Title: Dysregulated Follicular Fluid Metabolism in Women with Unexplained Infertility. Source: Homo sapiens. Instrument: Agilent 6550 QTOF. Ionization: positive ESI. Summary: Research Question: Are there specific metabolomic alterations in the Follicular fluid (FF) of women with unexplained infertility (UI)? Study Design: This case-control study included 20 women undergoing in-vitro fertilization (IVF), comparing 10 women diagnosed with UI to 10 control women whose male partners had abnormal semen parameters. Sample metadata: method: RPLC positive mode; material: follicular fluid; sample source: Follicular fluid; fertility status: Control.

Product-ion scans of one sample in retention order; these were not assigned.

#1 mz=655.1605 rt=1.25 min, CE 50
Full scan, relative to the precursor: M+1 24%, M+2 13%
283.0680 = 100
284.0723 = 2

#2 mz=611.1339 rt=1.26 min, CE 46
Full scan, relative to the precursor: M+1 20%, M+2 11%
283.0680 = 100
284.0718 = 7
299.0413 = 6
285.0604 = 3

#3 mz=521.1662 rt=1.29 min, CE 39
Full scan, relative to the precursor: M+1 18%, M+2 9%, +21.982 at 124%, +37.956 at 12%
283.0689 = 100
261.0849 = 7
284.0703 = 4

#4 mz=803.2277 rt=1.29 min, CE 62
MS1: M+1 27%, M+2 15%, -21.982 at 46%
283.0678 = 100
143.1172 = 3
451.0721 = 3
575.0718 = 2
651.0114 = 2
284.0687 = 2

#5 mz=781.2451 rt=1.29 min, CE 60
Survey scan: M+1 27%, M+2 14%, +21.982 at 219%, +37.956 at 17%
283.0675 = 100
261.0862 = 3
299.0406 = 3
262.0738 = 3

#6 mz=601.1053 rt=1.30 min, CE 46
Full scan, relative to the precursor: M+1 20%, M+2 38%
283.0683 = 100
284.0716 = 2

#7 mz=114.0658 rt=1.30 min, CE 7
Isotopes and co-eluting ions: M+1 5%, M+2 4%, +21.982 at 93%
114.0656 = 100
114.0347 = 1
114.1016 = 1
114.0139 = 1

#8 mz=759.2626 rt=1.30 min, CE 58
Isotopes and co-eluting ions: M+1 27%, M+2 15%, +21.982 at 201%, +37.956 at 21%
283.0678 = 100
261.0878 = 16
305.0451 = 3

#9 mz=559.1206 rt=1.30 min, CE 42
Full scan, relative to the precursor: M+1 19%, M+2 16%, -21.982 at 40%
299.0415 = 100
283.0673 = 70
300.0430 = 16
284.0647 = 6
407.0105 = 6
261.0850 = 6
251.0433 = 5
176.0374 = 4
351.0051 = 4
134.0175 = 3
175.0320 = 3
169.9869 = 3
523.1494 = 3

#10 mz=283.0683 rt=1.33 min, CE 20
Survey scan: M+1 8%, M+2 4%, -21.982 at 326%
283.0691 = 100
150.0751 = 4
239.0406 = 2
152.9588 = 1
217.0947 = 1
157.1336 = 1

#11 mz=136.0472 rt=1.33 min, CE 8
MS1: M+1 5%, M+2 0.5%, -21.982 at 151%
136.0478 = 100
135.0028 = 8
136.0737 = 4

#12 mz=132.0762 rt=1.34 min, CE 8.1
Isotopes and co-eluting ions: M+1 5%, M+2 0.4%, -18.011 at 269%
132.0765 = 100
132.1009 = 18
131.9772 = 3

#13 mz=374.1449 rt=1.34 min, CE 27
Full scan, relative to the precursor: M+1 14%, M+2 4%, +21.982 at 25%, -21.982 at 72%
261.0866 = 100
262.0888 = 9
157.1324 = 9
176.0637 = 3
174.0201 = 2
131.1154 = 2

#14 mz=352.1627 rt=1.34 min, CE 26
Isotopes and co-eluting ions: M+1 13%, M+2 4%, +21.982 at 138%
239.1044 = 100
114.0660 = 90
283.0675 = 14
131.1178 = 13
143.1151 = 4
284.0687 = 4
204.0323 = 3
132.1172 = 2
160.0517 = 2

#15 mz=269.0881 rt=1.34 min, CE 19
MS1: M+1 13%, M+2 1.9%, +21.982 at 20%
269.0871 = 100
113.9768 = 41
110.0699 = 22
191.9399 = 19
171.0783 = 18
181.0730 = 15
210.0553 = 12
109.0490 = 10
251.0994 = 10
208.0721 = 8
211.0611 = 6
156.0805 = 6
107.0377 = 4

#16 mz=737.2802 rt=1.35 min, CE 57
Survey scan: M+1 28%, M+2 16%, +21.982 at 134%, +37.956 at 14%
283.0688 = 100
261.0873 = 38
284.0727 = 11
471.9192 = 9
291.0736 = 9
543.1406 = 8
429.0968 = 7
361.0126 = 6
299.0469 = 6
729.8981 = 6
633.0379 = 6
544.1475 = 6
289.0374 = 5
729.0516 = 5
186.9074 = 5
157.1316 = 5
249.0617 = 5
317.0896 = 4
430.1291 = 4
543.9200 = 3
456.1519 = 3
356.9940 = 2

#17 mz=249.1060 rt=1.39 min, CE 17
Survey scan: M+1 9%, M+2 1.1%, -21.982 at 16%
136.0470 = 100
137.0508 = 4

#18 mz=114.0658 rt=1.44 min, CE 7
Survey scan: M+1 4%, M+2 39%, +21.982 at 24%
114.0656 = 100
114.0436 = 1
114.1514 = 1

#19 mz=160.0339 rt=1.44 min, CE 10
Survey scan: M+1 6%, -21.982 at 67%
160.0331 = 100
132.0808 = 13
131.1182 = 11
120.0794 = 8
112.9669 = 7
115.0537 = 5
103.0460 = 5
143.0714 = 4
126.9674 = 4
143.0002 = 1

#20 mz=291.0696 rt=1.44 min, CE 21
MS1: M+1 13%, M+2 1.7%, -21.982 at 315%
291.0690 = 100
170.0551 = 9
117.0128 = 8
118.0197 = 6
177.0681 = 6
176.0634 = 5
262.0020 = 5
234.0593 = 5
175.0320 = 5
274.0706 = 5
131.0538 = 4
144.0019 = 4
104.9924 = 3
210.0358 = 3
161.0048 = 2
139.0026 = 2
249.0562 = 2
135.9151 = 1
248.0816 = 1

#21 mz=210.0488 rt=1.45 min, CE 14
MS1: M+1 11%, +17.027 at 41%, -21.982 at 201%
210.0473 = 100
128.9586 = 7
101.1052 = 6
132.9032 = 4
150.0875 = 3
107.9570 = 2
132.9184 = 2
146.0591 = 1
192.9349 = 1

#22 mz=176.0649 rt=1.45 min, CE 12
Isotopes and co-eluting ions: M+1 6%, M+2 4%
176.0631 = 100
116.0691 = 43
130.0966 = 10
116.9942 = 8
117.0747 = 8
158.0885 = 5
120.0794 = 4
119.0307 = 2
136.0490 = 2
135.0063 = 2
117.9972 = 2
132.1052 = 2

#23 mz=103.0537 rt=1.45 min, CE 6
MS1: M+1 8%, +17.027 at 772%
103.0535 = 100
102.0460 = 13

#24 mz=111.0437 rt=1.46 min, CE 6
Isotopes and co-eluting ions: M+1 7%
111.0435 = 100
109.0063 = 1

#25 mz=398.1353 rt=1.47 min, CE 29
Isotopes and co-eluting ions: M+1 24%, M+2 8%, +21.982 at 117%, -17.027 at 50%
283.0694 = 100
160.0411 = 55
176.0636 = 38
277.0511 = 28
134.0581 = 21
187.0532 = 21
210.0461 = 19
189.0605 = 17
114.0361 = 17
255.0396 = 14
127.0474 = 14
107.0470 = 14
247.0738 = 13
188.0628 = 13
186.9129 = 11
350.0805 = 11
169.0394 = 11
221.0891 = 11
115.0430 = 11
164.9248 = 11
217.0535 = 10
258.0518 = 9

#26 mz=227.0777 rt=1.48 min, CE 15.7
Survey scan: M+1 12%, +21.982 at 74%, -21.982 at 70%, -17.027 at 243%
114.0659 = 100
115.0669 = 3
132.0651 = 3
127.0200 = 2

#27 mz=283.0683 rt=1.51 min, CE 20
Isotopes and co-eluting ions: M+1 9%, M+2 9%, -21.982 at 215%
283.0679 = 100
150.0759 = 23
111.9077 = 3
151.0613 = 3
164.9239 = 2
156.0239 = 2
132.0013 = 2
166.9135 = 2
156.9824 = 1
124.9716 = 1
167.8737 = 1
239.0406 = 1
157.1308 = 1
132.0773 = 1
164.8814 = 1
218.1490 = 1
139.9560 = 1

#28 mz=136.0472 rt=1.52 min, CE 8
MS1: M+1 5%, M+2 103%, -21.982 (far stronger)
136.0450 = 100
101.0161 = 21
107.0578 = 17
108.0586 = 7

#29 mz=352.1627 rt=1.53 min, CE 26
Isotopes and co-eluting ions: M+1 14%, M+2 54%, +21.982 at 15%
114.0658 = 100
239.1045 = 82
116.0686 = 9
164.9195 = 7
240.1084 = 6
210.0504 = 2
291.0693 = 2
237.0902 = 2
115.0628 = 2

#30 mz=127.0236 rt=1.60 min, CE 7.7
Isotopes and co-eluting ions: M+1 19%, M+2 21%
127.0223 = 100
102.0536 = 40
109.0746 = 28
114.9688 = 28
124.9634 = 28
100.0280 = 20
103.0530 = 18
112.0736 = 12

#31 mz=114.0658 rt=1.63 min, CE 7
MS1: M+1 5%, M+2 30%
114.0654 = 100

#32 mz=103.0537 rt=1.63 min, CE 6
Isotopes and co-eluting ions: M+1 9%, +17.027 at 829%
103.0537 = 100
102.0901 = 5
102.0467 = 4
103.1238 = 2
102.9505 = 1

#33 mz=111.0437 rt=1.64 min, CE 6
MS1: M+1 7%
111.0439 = 100
111.0788 = 4
110.0616 = 2

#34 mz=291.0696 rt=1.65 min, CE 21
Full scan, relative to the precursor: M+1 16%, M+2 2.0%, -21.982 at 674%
291.0681 = 100
117.0136 = 41
164.9195 = 28
249.0617 = 16
114.1266 = 16
222.8741 = 15
181.0075 = 14
127.9317 = 14
117.9860 = 12
171.0009 = 12
166.9133 = 9
158.9038 = 9
183.9713 = 8
233.0178 = 7
162.0093 = 7
178.8911 = 7
277.0515 = 6
178.9143 = 5
168.0263 = 4
150.0870 = 4
110.9739 = 4
112.9676 = 4

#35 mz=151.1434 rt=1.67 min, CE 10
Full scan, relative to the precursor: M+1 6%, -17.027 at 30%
112.0854 = 100
109.0521 = 94
151.1427 = 83
126.0866 = 55
112.0051 = 36
108.0511 = 29
110.0586 = 26
121.0469 = 21

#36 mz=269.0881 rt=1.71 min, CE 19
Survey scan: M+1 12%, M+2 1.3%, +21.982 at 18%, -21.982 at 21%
208.9567 = 100
227.0791 = 81
112.9565 = 75
155.0025 = 70
159.0883 = 67
251.1046 = 65
164.9794 = 65
150.9159 = 60
123.0401 = 53
137.9634 = 51
160.0447 = 42
210.8891 = 27

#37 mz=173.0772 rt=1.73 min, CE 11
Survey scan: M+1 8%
173.0772 = 100
114.9458 = 17
114.0151 = 11
116.0690 = 9
146.0573 = 8
154.1207 = 7
112.9656 = 6
158.0916 = 5
116.0120 = 5
114.9718 = 5
131.9818 = 5
126.0877 = 4
132.9713 = 3
132.0812 = 3
131.9289 = 3
113.9869 = 3
113.9581 = 3
136.9314 = 3
124.9590 = 2
101.9388 = 2
127.0509 = 2
115.0052 = 2

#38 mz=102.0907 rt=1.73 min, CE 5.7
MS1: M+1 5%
102.0908 = 100
102.0548 = 6
102.4352 = 2

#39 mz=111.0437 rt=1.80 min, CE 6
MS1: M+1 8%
111.0438 = 100
100.9426 = 2

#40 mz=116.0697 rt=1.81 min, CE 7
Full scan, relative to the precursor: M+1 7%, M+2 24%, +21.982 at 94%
116.0694 = 100
100.0733 = 4
103.0494 = 3

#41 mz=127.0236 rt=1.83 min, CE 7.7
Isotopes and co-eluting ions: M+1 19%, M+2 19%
110.0097 = 100
100.0457 = 78
127.0234 = 44
108.0438 = 33

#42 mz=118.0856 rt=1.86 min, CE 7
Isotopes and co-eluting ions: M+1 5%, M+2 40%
118.0853 = 100
104.0495 = 1

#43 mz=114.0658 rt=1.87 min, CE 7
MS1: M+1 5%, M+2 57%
114.0654 = 100
113.9625 = 30
114.1272 = 6
112.9861 = 4
113.9989 = 2
113.0565 = 2
113.1083 = 1

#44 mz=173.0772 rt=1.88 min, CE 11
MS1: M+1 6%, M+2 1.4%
173.0770 = 100
130.9776 = 31
116.0684 = 13
111.0255 = 12
113.9630 = 12
113.0597 = 12
114.9458 = 10
112.9675 = 10
156.1370 = 10
131.9293 = 9
156.0413 = 9
112.0846 = 7
157.0348 = 6
116.9968 = 6
100.0743 = 5
115.9482 = 5
113.9432 = 4
146.0574 = 4
115.0365 = 3
112.9201 = 3
128.9981 = 3
157.0525 = 1

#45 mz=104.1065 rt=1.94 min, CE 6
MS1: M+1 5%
104.1064 = 100
104.1442 = 1

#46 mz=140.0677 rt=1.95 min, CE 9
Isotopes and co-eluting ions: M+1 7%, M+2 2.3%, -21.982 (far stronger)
140.0678 = 100
100.8938 = 3
116.0378 = 2
101.0231 = 2
111.0473 = 2

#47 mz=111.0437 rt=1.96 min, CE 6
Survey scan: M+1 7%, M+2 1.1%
111.0436 = 100
111.5140 = 5
110.0698 = 4
111.0791 = 3
111.3558 = 1

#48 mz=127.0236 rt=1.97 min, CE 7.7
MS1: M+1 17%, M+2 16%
110.9703 = 100
109.0625 = 51
124.9672 = 30
114.9440 = 18

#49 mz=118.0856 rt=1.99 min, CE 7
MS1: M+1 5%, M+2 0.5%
118.0857 = 100
118.1268 = 3
118.1446 = 2
118.0465 = 1

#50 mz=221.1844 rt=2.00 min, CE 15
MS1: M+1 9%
104.1064 = 100
105.1102 = 5

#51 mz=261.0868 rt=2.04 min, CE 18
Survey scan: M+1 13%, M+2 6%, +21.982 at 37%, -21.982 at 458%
261.0858 = 100
104.1060 = 56
157.1312 = 33
127.0047 = 23
106.1113 = 15
186.0764 = 11
105.1097 = 10
172.0146 = 8
134.9746 = 7
127.9909 = 7
217.0582 = 7
185.8842 = 7
160.9679 = 7
193.9973 = 6
149.0543 = 6
129.1215 = 5
181.9956 = 5
116.9254 = 5
100.9882 = 4
108.0764 = 4
112.0994 = 4
142.0047 = 4

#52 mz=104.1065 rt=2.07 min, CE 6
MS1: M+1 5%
104.1067 = 100
104.1624 = 1

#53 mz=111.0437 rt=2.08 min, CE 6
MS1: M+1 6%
111.0437 = 100
111.0798 = 5
111.5122 = 2
111.1354 = 1

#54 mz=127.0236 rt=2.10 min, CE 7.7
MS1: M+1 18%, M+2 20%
127.0242 = 100
102.0427 = 53
111.0437 = 41
110.0951 = 38
120.0451 = 20
116.0120 = 9
109.0634 = 5

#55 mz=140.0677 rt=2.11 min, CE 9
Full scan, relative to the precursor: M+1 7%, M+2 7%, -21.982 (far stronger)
140.0668 = 100
123.0552 = 34
108.9620 = 34
126.9646 = 19
121.0216 = 18
122.0206 = 17
122.9442 = 14
113.9655 = 13
101.0161 = 13
100.9289 = 12
116.0606 = 9
111.0033 = 6

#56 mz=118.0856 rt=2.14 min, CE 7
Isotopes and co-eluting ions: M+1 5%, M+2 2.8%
118.0856 = 100
118.0389 = 2
117.0571 = 1

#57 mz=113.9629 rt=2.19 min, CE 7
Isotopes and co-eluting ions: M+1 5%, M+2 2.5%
114.0655 = 100
113.9623 = 36
113.1068 = 15
114.1275 = 4
112.9972 = 4
112.9652 = 3
113.0412 = 2
114.1072 = 1

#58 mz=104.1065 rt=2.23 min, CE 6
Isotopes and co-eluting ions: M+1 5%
104.1065 = 100

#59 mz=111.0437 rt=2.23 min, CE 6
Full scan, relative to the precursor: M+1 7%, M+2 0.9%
111.0437 = 100
110.0708 = 7
111.0797 = 4

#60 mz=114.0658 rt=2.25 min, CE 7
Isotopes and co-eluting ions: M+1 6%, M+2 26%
114.0655 = 100
113.9623 = 24
113.1074 = 16
113.0453 = 4
113.9989 = 3
114.0348 = 3
113.0216 = 3
114.1117 = 2
114.1291 = 1
